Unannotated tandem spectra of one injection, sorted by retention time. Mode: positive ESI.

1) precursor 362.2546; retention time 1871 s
mz;height
111.013;2
133.173;22
155.168;10
195.146;3
196.099;1
221.277;100
239.211;2
243.263;41
265.324;24
287.268;1
309.016;4

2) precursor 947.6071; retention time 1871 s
mz;height
221.222;28
265.171;43
309.266;57
313.307;76
353.260;52
357.345;100
397.179;44
441.351;36
485.450;38
529.236;28
573.388;27
723.580;71
859.609;60
903.762;64

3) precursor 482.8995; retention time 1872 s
mz;height
177.174;7
199.246;8
243.146;8
265.286;11
273.766;7
313.302;8
319.881;6
341.800;12
357.339;6
362.434;100
370.893;49
459.451;7
461.032;8
474.564;17

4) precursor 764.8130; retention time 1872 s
mz;height
197.202;5
214.254;15
406.355;4
677.645;10
678.649;5
695.704;18
696.684;8
728.689;9
729.665;12
730.785;6
746.730;89
747.713;100
748.693;42
749.794;6

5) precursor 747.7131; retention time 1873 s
mz;height
657.808;2
659.757;5
660.604;2
675.763;8
676.756;3
677.737;9
678.727;5
679.587;2
685.891;2
702.884;5
728.794;48
729.744;100
730.669;55
731.733;12

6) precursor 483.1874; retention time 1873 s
mz;height
133.086;17
177.184;13
207.850;13
221.195;27
229.851;34
243.185;13
313.297;17
319.934;16
341.775;26
357.199;17
363.690;24
370.968;100
467.429;14
474.471;42

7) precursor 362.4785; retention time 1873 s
mz;height
89.104;15
133.171;41
134.075;5
155.166;19
177.128;63
177.980;11
199.211;65
221.158;100
221.887;33
243.300;47
286.918;5
309.328;4
318.226;11
340.314;12

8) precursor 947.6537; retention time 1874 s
mz;height
309.303;60
313.255;66
353.327;51
357.365;100
397.315;74
441.339;46
485.389;55
529.386;46
573.504;44
723.435;98
727.764;25
859.656;65
903.622;66
904.766;24

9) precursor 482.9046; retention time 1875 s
mz;height
133.122;9
177.193;10
221.105;17
251.803;8
265.155;9
313.301;8
341.920;17
357.187;9
362.424;100
370.943;56
439.126;8
459.388;8
460.848;7
474.528;18

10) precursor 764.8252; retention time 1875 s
mz;height
197.190;4
214.217;14
406.439;4
677.631;10
678.694;5
695.699;19
696.681;7
728.751;12
729.704;13
730.772;6
746.734;94
747.745;100
748.693;40
749.718;8

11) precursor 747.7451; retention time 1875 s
mz;height
197.217;3
214.249;2
660.611;3
675.686;7
676.888;5
677.673;10
678.758;5
679.714;3
702.852;4
711.803;2
728.727;41
729.697;100
730.723;55
731.809;9

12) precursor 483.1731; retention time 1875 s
mz;height
177.137;9
199.254;9
221.265;19
229.777;16
243.299;10
251.735;10
265.298;11
313.271;9
341.782;12
357.203;10
362.436;100
370.997;59
467.487;10
474.531;25

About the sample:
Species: Halalkaliarchaeum desulfuricum
MS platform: LTQ XL
Preparation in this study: Freeze-dried biomass extracted by modified Bligh-Dyer, redissolved in hexane:isopropanol:water, analysed by normal-phase HPLC-ion trap MS (LTQ XL).
Run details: setting: hypersaline lake isolate; material: archaeal biomass lipid extract
Dataset: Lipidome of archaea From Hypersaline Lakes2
